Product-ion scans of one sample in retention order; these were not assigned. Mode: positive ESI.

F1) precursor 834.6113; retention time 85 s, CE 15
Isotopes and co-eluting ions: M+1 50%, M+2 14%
Mass;height
337.2726;999
834.6115;808
385.2730;789
355.0697;236
281.0507;213
817.5865;182
356.0716;180
563.4991;137
357.0671;129
386.2753;121
283.0502;109
133.0862;103
282.0517;96
338.2752;95
221.0812;91
339.2877;87
221.0867;85
342.0182;83
266.9986;75
537.4800;73
335.2580;61
341.0169;60

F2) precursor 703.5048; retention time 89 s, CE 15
Mass;height
703.5023;999
133.0867;989
177.1123;380
102.0686;363
695.9932;198
695.0051;135
695.5055;133
560.3438;123
525.3383;100
694.9942;98
179.1132;93
124.0801;93
682.2813;92
120.9281;91
221.1387;91
381.9654;90
439.2638;86
117.0894;85
346.2325;82
341.3417;80
629.6953;77
673.0180;74

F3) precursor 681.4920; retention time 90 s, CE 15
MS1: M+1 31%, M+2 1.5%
Mass;height
341.0177;999
429.0875;571
207.0328;346
221.0847;343
355.0691;328
281.0514;266
495.2647;220
337.2728;217
266.9976;196
133.0857;196
339.2877;185
147.0658;166
385.2736;140
400.9870;140
681.4884;122
430.0827;113
177.1091;100
324.9856;97
551.3295;93
664.4561;90
342.0143;80
383.1360;69

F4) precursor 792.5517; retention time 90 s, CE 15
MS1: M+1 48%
Mass;height
623.5010;999
624.5043;529
264.2683;399
625.5141;295
133.0758;103
170.0584;94
339.2895;74
625.5005;69
265.2703;66
626.5095;48
792.5444;42
626.5283;39
197.0804;39
790.9689;38
790.9868;33
313.2728;30

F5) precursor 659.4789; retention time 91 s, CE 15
Mass;height
551.3275;999
495.2693;729
133.0843;617
495.2571;532
383.1457;488
327.0772;438
339.2913;419
313.2703;386
341.3036;361
439.2049;347
439.1939;329
131.0890;325
340.2910;289
361.2693;271
511.2103;268
109.1038;244
539.8356;228
287.2320;228
314.2801;225
385.2818;216
607.3908;208
383.1362;195

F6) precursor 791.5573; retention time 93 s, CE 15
Mass;height
603.5320;999
791.5569;574
604.5358;424
264.2685;260
623.5032;240
133.0859;136
783.0437;104
783.5422;100
601.5217;95
605.5364;92
624.5037;83
623.4915;79
605.5508;71
602.5244;71
601.5082;68
337.2739;56
625.5066;54
177.1124;54
265.2721;51
624.5140;39
252.2686;39
339.2867;38

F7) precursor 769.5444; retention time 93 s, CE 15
Mass;height
769.5422;999
195.0031;520
599.5010;431
579.5240;369
133.0865;330
177.1124;286
601.5160;285
578.5236;280
264.2697;265
578.5141;215
577.5206;209
600.5099;170
761.0350;157
405.1588;135
313.2758;130
762.0390;130
603.5296;126
102.0669;110
761.5293;105
580.5341;102
250.2544;101
221.1391;77

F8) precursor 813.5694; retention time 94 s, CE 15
Mass;height
813.5717;999
264.2683;298
133.0865;224
805.5634;139
625.5120;124
197.0803;105
177.1118;103
794.6848;102
627.5300;101
806.0580;86
805.0690;70
265.2708;68
805.0522;68
623.5009;61
124.0805;60
184.0746;55
624.5077;51
805.5480;47
806.5488;46
632.6367;46
102.0667;46
625.5233;46

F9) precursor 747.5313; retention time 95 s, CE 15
Mass;height
577.5164;999
575.4956;322
575.5075;235
578.5279;194
578.5129;174
576.5029;139
313.2712;91
265.2529;45
339.2924;33

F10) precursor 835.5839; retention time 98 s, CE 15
Mass;height
184.0735;999
185.0767;62
125.0000;58

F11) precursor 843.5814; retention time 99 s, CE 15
Mass;height
785.4482;999
184.0736;913
786.4526;460
787.4548;330
787.4713;141
661.4574;128
573.4859;86
575.5010;74
843.5724;50
124.9995;50
835.5992;46
549.4902;44
834.6013;41
623.5058;40
662.4653;37
547.4753;32
162.9562;31

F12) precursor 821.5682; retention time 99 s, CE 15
Mass;height
184.0735;999
124.9999;69
185.0764;59

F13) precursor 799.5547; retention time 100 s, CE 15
Mass;height
184.0735;999
125.0010;108
185.0760;100
186.0775;59

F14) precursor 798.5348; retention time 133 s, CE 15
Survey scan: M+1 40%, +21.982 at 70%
Mass;height
184.0732;999
798.5360;436
739.4647;218
739.4503;94
124.9998;82
738.4569;74
740.4704;68
185.0768;48
657.5718;43
741.4709;41
656.5632;32
738.4416;32

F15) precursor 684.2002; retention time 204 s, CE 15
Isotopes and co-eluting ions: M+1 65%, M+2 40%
Mass;height
341.0165;999
429.0896;421
355.0693;396
207.0311;320
221.0847;294
281.0493;252
266.9992;235
342.0155;216
430.0887;216
147.0653;188
343.0133;185
356.0656;138
431.0871;106
282.0512;101
400.9865;89
222.0916;88
401.9818;67
268.0005;62
324.9842;60
490.0592;51
357.0684;51
283.0456;47

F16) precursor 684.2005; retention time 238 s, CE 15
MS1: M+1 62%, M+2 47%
Mass;height
341.0175;999
355.0703;402
207.0329;385
281.0529;356
221.0844;329
342.0164;306
429.0844;303
147.0659;271
267.0019;216
430.0859;172
266.9957;163
429.0930;158
343.0164;137
431.0863;136
324.9830;130
356.0704;123
222.0848;103
430.0943;91
401.9830;88
223.0833;87
324.9904;85
400.9800;73

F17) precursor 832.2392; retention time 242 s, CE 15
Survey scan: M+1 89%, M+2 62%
Mass;height
184.0737;999
355.0706;939
281.0507;708
221.0849;427
266.9994;382
356.0714;354
341.0163;271
207.0328;170
832.2389;169
415.0385;168
147.0662;166
222.0840;148
282.0475;146
125.0008;133
357.0689;133
326.9648;104
283.0484;102
429.0865;96
282.0529;93
503.1074;73
268.0013;59
327.9662;58

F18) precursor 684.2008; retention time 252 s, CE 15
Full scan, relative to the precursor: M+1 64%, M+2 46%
Mass;height
341.0167;999
429.0888;507
221.0845;436
342.0169;391
207.0328;359
355.0695;344
266.9998;305
147.0664;297
281.0499;291
343.0162;224
430.0859;221
324.9874;109
357.0656;94
400.9823;94
401.9846;85
282.0489;84
208.0349;83
431.0851;77
268.9957;74
430.1004;70
223.0818;67
325.9879;62

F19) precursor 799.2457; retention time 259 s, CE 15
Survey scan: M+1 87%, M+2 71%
Mass;height
184.0732;999
185.0774;75
739.4720;74
432.1763;55
602.5280;53
145.1078;47
271.0992;45
777.7349;45
618.1785;42
137.0445;41
312.0190;41
491.2552;41
554.2524;39
396.8970;38
590.1937;37
531.0967;34
720.3458;34
776.1562;34
535.3002;32
739.4465;32
177.9480;31
375.1696;31

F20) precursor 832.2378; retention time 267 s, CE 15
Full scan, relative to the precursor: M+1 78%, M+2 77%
Mass;height
355.0678;999
281.0502;588
221.0841;508
184.0749;371
356.0697;361
341.0155;271
266.9989;270
357.0706;173
342.0180;164
147.0651;153
207.0315;135
283.0488;117
326.9676;113
222.0861;104
149.0444;103
832.2274;94
400.9840;92
415.0307;88
503.1120;86
357.0630;83
429.0870;83
282.0528;81

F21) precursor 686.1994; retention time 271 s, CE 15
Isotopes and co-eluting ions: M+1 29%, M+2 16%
Mass;height
207.0330;999
341.0161;911
342.0197;776
221.0836;639
343.0111;621
430.0866;588
357.0661;493
355.0699;456
429.0908;395
147.0646;380
223.0801;369
343.0198;306
686.1956;302
356.0712;290
222.0846;271
342.0126;265
431.0897;263
281.0491;263
344.0156;256
225.0407;239
326.9831;231
267.0017;221

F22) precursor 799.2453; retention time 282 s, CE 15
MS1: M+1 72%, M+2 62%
Mass;height
184.0727;999
124.9997;156
415.1034;88
592.2078;84
524.4766;66
137.0468;60
125.0032;46
337.2432;40
185.0864;39
691.3683;37
256.0948;34
256.1822;34
154.1213;33
260.7615;32
386.4072;32
445.9379;32
570.9918;32
575.7995;32
359.7989;30
361.1843;30
404.0018;30
433.4637;30

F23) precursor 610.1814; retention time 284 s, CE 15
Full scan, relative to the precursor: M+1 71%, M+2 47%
Mass;height
355.0702;999
266.9993;718
281.0520;566
221.0839;416
400.9813;297
147.0648;290
415.0323;115
356.0734;110
222.0863;108
356.0643;102
282.0520;92
267.9993;85
401.9885;83
357.0650;81
222.0801;79
283.0453;77
357.0752;67
326.9669;59
268.0059;48
250.9645;48
285.0061;47
185.0945;42

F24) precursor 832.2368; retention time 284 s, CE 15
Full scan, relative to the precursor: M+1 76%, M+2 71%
Mass;height
355.0696;999
281.0501;911
221.0846;616
356.0703;415
341.0180;389
184.0743;327
266.9981;309
147.0650;288
207.0318;279
282.0519;255
429.0872;238
357.0642;196
283.0473;176
415.0356;125
832.2490;122
832.2272;121
324.9854;108
342.0131;96
400.9843;91
222.0854;66
326.9675;64
268.9960;62

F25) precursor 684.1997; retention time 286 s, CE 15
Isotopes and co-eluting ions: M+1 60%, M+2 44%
Mass;height
341.0168;999
207.0318;424
221.0840;381
429.0865;372
355.0696;317
342.0180;304
266.9971;304
147.0658;260
430.0883;212
281.0502;197
343.0148;158
400.9816;146
431.0795;130
324.9853;121
684.1967;93
356.0713;79
267.9962;70
431.0932;65
222.0867;62
148.0676;59
149.0440;52
208.0356;50

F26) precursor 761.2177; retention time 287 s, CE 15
Mass;height
184.0728;999
283.0464;455
281.0482;260
343.0144;202
281.0553;195
282.0499;172
341.0133;165
147.0659;154
221.0856;136
623.5034;131
431.0823;129
761.2190;117
328.9612;108
415.0348;105
124.9995;101
344.0150;99
284.0456;84
186.0782;83
327.9660;83
284.0529;79
185.0790;78
326.9656;75

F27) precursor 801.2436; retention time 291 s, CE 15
Mass;height
184.0739;999
616.1792;197
730.0096;86
264.7670;82
310.2996;70
427.4611;65
592.2051;65
645.1595;56
273.0808;55
114.8946;46
133.0837;46
350.2239;41
225.1135;37
357.0793;35
159.0244;34
362.8766;32
523.1615;32
609.3432;32
649.5092;32
185.0747;31
575.0379;31
579.3893;31

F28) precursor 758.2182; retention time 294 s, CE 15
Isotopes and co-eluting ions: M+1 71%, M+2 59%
Mass;height
281.0514;999
341.0182;588
184.0729;558
221.0842;319
282.0516;303
147.0657;216
326.9646;198
355.0670;195
207.0325;179
342.0186;175
503.1065;151
758.2171;144
415.0350;143
266.9991;141
429.0880;138
283.0479;114
504.1054;90
416.0340;76
222.0843;75
149.0445;71
505.1043;63
327.9639;58

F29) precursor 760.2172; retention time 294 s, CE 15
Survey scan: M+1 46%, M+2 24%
Mass;height
281.0501;999
184.0729;690
282.0509;603
341.0181;340
147.0654;270
221.0841;258
207.0324;248
283.0524;235
355.0695;224
342.0181;218
343.0174;209
283.0461;205
760.2141;191
505.1028;174
148.0658;139
326.9657;133
431.0836;127
415.0348;121
430.0886;116
222.0853;115
356.0667;112
149.0459;107

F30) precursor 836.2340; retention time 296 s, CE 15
Mass;height
651.5320;999
652.5277;414
357.0678;304
184.0738;247
281.0502;236
355.0698;216
221.0824;192
356.0638;179
358.0647;179
652.5408;152
282.0514;144
653.5326;138
266.9987;124
267.9964;117
341.0155;110
356.0735;103
283.0432;100
208.0331;98
637.0912;92
207.0349;91
222.0863;82
268.9980;81

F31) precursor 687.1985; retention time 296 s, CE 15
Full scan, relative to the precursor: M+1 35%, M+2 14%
Mass;height
343.0153;999
431.0893;484
342.0203;434
341.0193;414
221.0836;352
356.0694;300
432.0868;285
149.0670;271
355.0682;239
147.0651;220
207.0330;189
222.0893;176
356.0516;171
268.9942;165
269.0029;163
282.0544;161
359.0698;155
344.0162;152
357.0743;150
225.0460;141
429.0885;140
341.0120;139

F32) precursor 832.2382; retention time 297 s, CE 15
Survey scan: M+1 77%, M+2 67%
Mass;height
355.0694;999
281.0512;917
221.0843;690
266.9990;424
356.0696;386
341.0168;336
282.0533;322
415.0344;249
147.0663;247
207.0331;244
832.2374;219
429.0870;192
326.9654;178
267.9994;169
357.0718;165
222.0851;145
342.0149;132
283.0465;108
184.0729;105
343.0138;105
268.9973;101
400.9880;82

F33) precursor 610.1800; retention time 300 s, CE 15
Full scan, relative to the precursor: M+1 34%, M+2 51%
Mass;height
355.0705;999
266.9985;894
221.0858;643
400.9836;577
281.0504;485
356.0723;381
357.0701;351
147.0666;235
149.0434;221
267.9998;218
355.0610;203
223.0818;147
326.9678;123
282.0498;112
327.9654;109
401.9874;102
401.9775;92
416.0341;91
402.9790;86
417.0292;81
222.0908;78
253.0646;70

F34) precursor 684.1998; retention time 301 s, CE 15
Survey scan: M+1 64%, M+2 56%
Mass;height
341.0174;999
429.0880;604
281.0496;377
221.0844;363
355.0705;348
342.0164;309
266.9989;271
207.0324;270
147.0664;208
400.9833;177
430.0896;143
324.9854;135
343.0152;131
431.0862;126
684.2055;107
356.0727;96
268.0000;87
149.0452;83
357.0692;80
401.9888;69
223.0807;62
208.0321;57

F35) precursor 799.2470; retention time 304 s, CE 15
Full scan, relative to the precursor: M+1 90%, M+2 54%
Mass;height
184.0742;999
185.0745;119
642.3422;81
503.3794;69
218.1970;60
341.0135;56
629.2325;53
726.1119;51
781.3035;50
773.6775;48
351.8181;47
479.1840;44
512.4711;44
767.3759;43
739.4658;41
131.0744;35
575.9709;35
430.7251;32
495.5713;32
659.6083;32
333.2051;31

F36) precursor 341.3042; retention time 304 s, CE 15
Mass;height
326.9639;999
296.9192;668
240.2319;588
308.9526;357
326.9911;254
324.9853;245
135.0434;187
287.1485;187
193.9566;174
341.3063;147
187.1284;143
252.9463;134
193.1295;125
217.1212;116
296.2976;116
323.2325;116
121.1028;107
294.9411;107
325.9492;107
324.1564;102
241.2288;98
311.0806;98

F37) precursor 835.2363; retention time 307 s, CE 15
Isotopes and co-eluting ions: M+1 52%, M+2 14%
Mass;height
281.0502;999
651.5264;583
355.0707;582
221.0836;517
357.0679;488
652.5341;482
651.5449;400
184.0732;397
207.0350;356
356.0684;355
266.9971;352
147.0658;313
343.0193;309
282.0483;269
356.0761;248
283.0518;227
358.0657;187
356.0618;147
124.9992;143
342.0214;136
341.0161;134
223.0792;131

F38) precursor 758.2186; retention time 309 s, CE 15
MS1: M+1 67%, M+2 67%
Mass;height
281.0504;999
184.0738;515
341.0167;489
282.0506;294
221.0842;275
207.0317;262
147.0654;227
355.0693;198
342.0172;146
415.0358;140
429.0902;131
266.9990;120
503.1047;116
326.9655;101
283.0482;98
222.0861;89
504.1091;82
758.2291;72
431.0826;69
149.0451;66
343.0175;64
430.0874;56

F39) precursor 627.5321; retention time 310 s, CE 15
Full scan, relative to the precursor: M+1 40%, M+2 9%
Mass;height
341.3071;999
627.5348;751
627.5233;496
538.5415;267
601.9973;267
133.1008;244
185.1320;233
204.1893;210
241.1939;210
249.2520;207
318.7387;207
355.0657;195
209.8573;192
276.1613;192
325.3040;188
514.2449;188
112.8973;180
139.0412;177
105.0672;176
249.9901;173
449.2419;173
412.7613;169

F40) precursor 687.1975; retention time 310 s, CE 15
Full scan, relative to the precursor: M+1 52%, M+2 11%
Mass;height
343.0141;999
344.0199;438
357.0653;320
207.0299;281
222.0856;273
342.0146;239
281.0484;239
430.0873;226
356.0709;214
147.0670;178
223.0774;178
433.0825;178
207.0352;178
341.0214;175
341.0108;173
268.9954;169
431.0854;168
209.0278;161
494.7043;157
432.0908;155
402.9836;153
267.0007;151

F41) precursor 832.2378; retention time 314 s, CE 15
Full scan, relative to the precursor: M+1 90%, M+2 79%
Mass;height
355.0692;999
281.0504;659
221.0840;402
356.0680;326
341.0175;254
147.0662;204
207.0330;198
282.0500;191
357.0656;186
266.9987;170
326.9662;143
400.9834;133
342.0172;113
415.0364;108
267.9993;81
184.0717;74
832.2411;73
283.0488;64
222.0844;63
327.9677;56
429.0911;45
504.1003;44

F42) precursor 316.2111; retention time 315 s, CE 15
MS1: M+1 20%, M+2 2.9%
Mass;height
316.2114;999
276.1226;863
196.1237;840
179.0900;795
247.1524;749
282.1122;749
208.0309;726
100.0226;681
118.9989;681
132.0445;681
244.1674;681
127.0362;659
202.1592;613
257.1633;613
304.2219;590
192.0953;568
228.2317;568
268.9721;568
300.1965;568
109.1006;545
224.1496;545
265.0198;545

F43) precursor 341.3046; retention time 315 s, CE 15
Mass;height
139.9756;999
326.9667;553
326.9590;398
241.2352;280
240.2316;279
240.2380;229
327.9658;223
305.9798;177
297.9201;160
296.6852;158
155.1154;134
248.1138;105
283.0488;105
283.1593;103
262.1618;91
241.3012;86
215.9827;81
186.2190;79
128.0620;77
245.8640;74
212.1755;67
285.1339;67

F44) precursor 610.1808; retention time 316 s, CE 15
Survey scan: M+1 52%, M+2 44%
Mass;height
266.9991;999
355.0688;973
221.0838;627
281.0478;397
356.0690;300
357.0664;196
147.0656;168
282.0540;127
400.9821;124
326.9643;115
402.9778;112
281.0548;109
207.0327;99
356.0778;98
250.9671;92
402.2526;92
248.9875;87
415.0384;79
610.1819;68
327.9660;67
401.9933;65
426.7479;64

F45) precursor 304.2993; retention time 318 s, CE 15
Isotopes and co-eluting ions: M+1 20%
Mass;height
304.2972;999
212.2371;886
202.0406;316
213.2395;311
262.2516;295
262.1835;182
127.0294;121
128.0382;116
271.3079;100
202.0473;97
290.1712;96
265.0184;93
232.1322;87
170.0738;86
243.1506;84
173.0831;75
250.9641;73
163.0143;70
204.0416;64
190.9990;63
297.1409;63
146.8402;63

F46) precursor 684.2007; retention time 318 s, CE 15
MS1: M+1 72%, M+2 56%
Mass;height
341.0162;999
429.0881;448
355.0678;335
221.0837;322
207.0316;300
342.0158;280
281.0504;251
430.0895;211
343.0139;173
400.9827;156
324.9858;154
147.0658;151
267.0005;151
431.0873;137
684.1995;125
266.9949;113
149.0446;99
356.0708;90
357.0646;70
283.0454;62
222.0879;58
267.9993;57

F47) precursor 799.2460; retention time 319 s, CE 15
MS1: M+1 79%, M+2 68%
Mass;height
184.0729;999
491.6843;253
122.0378;207
264.2685;125
793.3353;118
380.2432;105
772.6348;102
316.0740;98
797.7256;91
508.4206;84
350.7160;80
166.8990;73
264.7567;73
739.4293;64
175.0983;61
619.1934;59
762.4456;59
617.5476;57
411.6923;55
492.4067;55
542.0670;55
744.8337;55

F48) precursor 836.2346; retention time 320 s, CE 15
Mass;height
357.0675;999
165.8246;771
651.5222;756
221.0831;700
652.5365;698
535.3252;636
283.0475;635
356.0665;620
651.5348;573
358.0660;470
281.0517;350
429.3549;329
619.4075;329
355.0721;297
223.0828;292
355.0631;277
184.0740;264
569.1778;261
343.0140;248
282.0538;246
483.0278;246
506.0982;227

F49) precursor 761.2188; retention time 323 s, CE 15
Mass;height
281.0508;999
184.0740;841
282.0513;747
283.0502;661
221.0854;475
343.0146;474
342.0164;384
341.0211;366
147.0657;348
431.0851;225
761.2242;211
223.0822;195
207.0333;192
222.0829;187
356.0680;175
268.9946;165
185.0766;165
326.9637;150
417.0298;132
149.0447;124
430.0880;120
328.9608;116

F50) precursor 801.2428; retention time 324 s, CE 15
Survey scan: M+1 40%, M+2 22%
Mass;height
184.0732;999
112.8956;91
752.3160;77
246.7860;70
765.5435;70
185.0786;68
360.6784;65
278.0779;63
768.6648;63
567.9229;61
762.3365;61
152.0742;61
570.1013;58
759.6947;58
577.4933;56
741.1776;56
744.6442;56
277.1660;51
280.2664;49
665.4735;49
370.6676;47
624.4872;47

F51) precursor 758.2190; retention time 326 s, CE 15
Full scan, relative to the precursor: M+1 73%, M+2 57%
Mass;height
281.0508;999
184.0741;522
341.0187;477
147.0656;293
282.0513;275
221.0837;269
355.0686;239
207.0325;233
283.0499;227
415.0340;179
342.0168;157
326.9637;140
429.0862;115
343.0148;94
149.0444;91
503.1046;72
356.0700;67
266.9940;63
324.9856;62
504.1047;60
400.9846;53
758.2119;50

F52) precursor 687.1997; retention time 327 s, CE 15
Mass;height
343.0205;999
343.0114;818
341.0176;794
207.0323;780
431.0888;744
342.0197;648
355.0730;638
357.0678;522
344.0125;510
355.0632;500
282.0481;469
221.0838;468
223.0837;458
687.2076;360
208.0340;340
148.0644;272
430.0932;267
222.0854;262
281.0478;225
401.9860;222
149.0452;214
432.0863;210

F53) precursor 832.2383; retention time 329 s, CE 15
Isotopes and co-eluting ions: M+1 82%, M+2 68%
Mass;height
355.0699;999
221.0850;538
281.0500;526
266.9989;369
356.0698;334
147.0667;216
357.0655;185
341.0177;178
222.0853;138
326.9639;133
282.0529;111
207.0311;106
415.0372;98
832.2345;93
184.0746;88
429.0871;87
400.9856;86
283.0520;74
267.9983;72
282.0465;58
357.0764;54
415.0280;51

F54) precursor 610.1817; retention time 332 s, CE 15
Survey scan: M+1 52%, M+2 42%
Mass;height
355.0688;999
266.9979;537
281.0529;499
221.0844;429
356.0735;358
400.9846;252
147.0653;185
282.0534;171
268.0030;162
357.0688;160
149.0451;134
356.0624;121
222.0850;120
283.0539;120
268.9810;109
267.0052;98
223.0761;98
184.0719;91
265.0190;80
328.9598;65
223.0835;62
298.9964;62

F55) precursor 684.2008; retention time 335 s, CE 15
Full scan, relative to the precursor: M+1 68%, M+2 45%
Mass;height
341.0182;999
429.0888;566
207.0317;482
221.0845;350
355.0688;318
266.9995;309
342.0171;265
343.0153;257
147.0659;208
281.0494;208
430.0927;154
400.9840;141
684.2065;140
267.9983;131
324.9891;126
281.0550;119
222.0880;103
357.0646;91
431.0828;90
356.0700;82
430.0847;71
283.0490;63

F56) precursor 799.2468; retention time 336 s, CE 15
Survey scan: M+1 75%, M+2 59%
Mass;height
184.0728;999
184.0773;467
355.0655;185
124.9958;181
263.2379;169
521.2010;150
296.2940;140
268.1337;127
379.0274;124
780.6749;121
262.7578;115
154.1240;111
634.8262;105
356.0634;102
696.5539;102
429.3976;99
294.8324;95
292.8243;89
455.9664;83
440.3401;80
777.7103;76
490.3864;73

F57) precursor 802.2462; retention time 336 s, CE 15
Mass;height
184.0740;999
123.8504;516
402.7337;179
621.4929;157
125.0037;155
249.9902;150
185.0780;139
621.4797;102
464.3243;99
206.0220;96
284.2865;96
509.2682;96
619.3021;91
275.0901;88
787.5693;88
369.2207;85
454.4666;85
519.8379;83
294.0450;80
489.1822;80
786.3273;80
465.2240;75

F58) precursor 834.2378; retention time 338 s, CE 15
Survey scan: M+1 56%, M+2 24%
Mass;height
281.0513;999
355.0692;938
356.0678;843
357.0661;731
221.0840;589
222.0851;411
283.0499;391
266.9998;333
147.0669;299
282.0507;268
184.0743;258
341.0221;250
342.0172;228
341.0115;212
651.5350;193
326.9666;173
343.0179;171
267.9989;171
401.9803;168
223.0817;150
416.0407;144
415.0371;132

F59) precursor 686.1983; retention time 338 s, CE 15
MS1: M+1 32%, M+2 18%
Mass;height
343.0135;999
342.0168;990
207.0330;989
281.0515;800
431.0845;643
355.0662;593
222.0849;591
221.0867;538
356.0706;505
147.0646;489
341.0128;489
429.0858;483
343.0239;450
267.0004;444
341.0214;411
325.9884;351
221.0805;326
357.0699;275
431.0919;273
342.0091;267
207.0384;262
149.0460;250

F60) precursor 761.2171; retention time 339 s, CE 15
Mass;height
184.0737;999
281.0521;754
343.0142;488
341.0174;375
342.0189;318
623.5015;260
283.0559;223
282.0536;222
282.0469;207
207.0297;198
506.1022;194
221.0864;193
222.0862;193
283.0481;159
268.9952;145
147.0629;136
266.9952;130
149.0655;123
284.0583;112
328.9618;110
147.0677;106
148.0708;99

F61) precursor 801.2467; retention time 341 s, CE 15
Mass;height
184.0741;999
184.0691;539
125.0018;319
185.0795;225
519.4213;155
784.6553;147
392.3847;139
411.2677;123
393.2404;119
676.9213;110
244.9774;106
427.4149;106
722.0631;106
720.4863;102
514.8193;98
720.7338;98
323.1499;94
419.3161;94
486.2964;94
651.8829;94
723.7420;94
728.0984;94

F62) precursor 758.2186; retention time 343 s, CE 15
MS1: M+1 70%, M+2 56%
Mass;height
281.0505;999
184.0737;761
341.0178;362
221.0849;337
355.0696;232
207.0320;228
326.9662;219
415.0376;205
503.1041;202
282.0540;201
429.0893;179
147.0664;158
282.0471;150
283.0485;122
266.9978;121
343.0162;99
342.0185;97
758.2155;96
327.9655;89
430.0936;81
125.0013;80
265.0205;79

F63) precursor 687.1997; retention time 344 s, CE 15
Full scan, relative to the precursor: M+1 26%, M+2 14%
Mass;height
343.0159;999
431.0872;726
341.0189;708
357.0655;575
344.0150;463
221.0841;439
432.0813;426
266.9983;407
342.0186;397
429.0870;372
355.0690;313
268.0033;302
402.9778;290
608.3025;284
147.0663;246
609.3075;243
479.7802;240
356.0779;237
281.0497;235
283.0518;206
208.0280;199
345.0140;174

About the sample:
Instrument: Waters SYNAPT G2-S
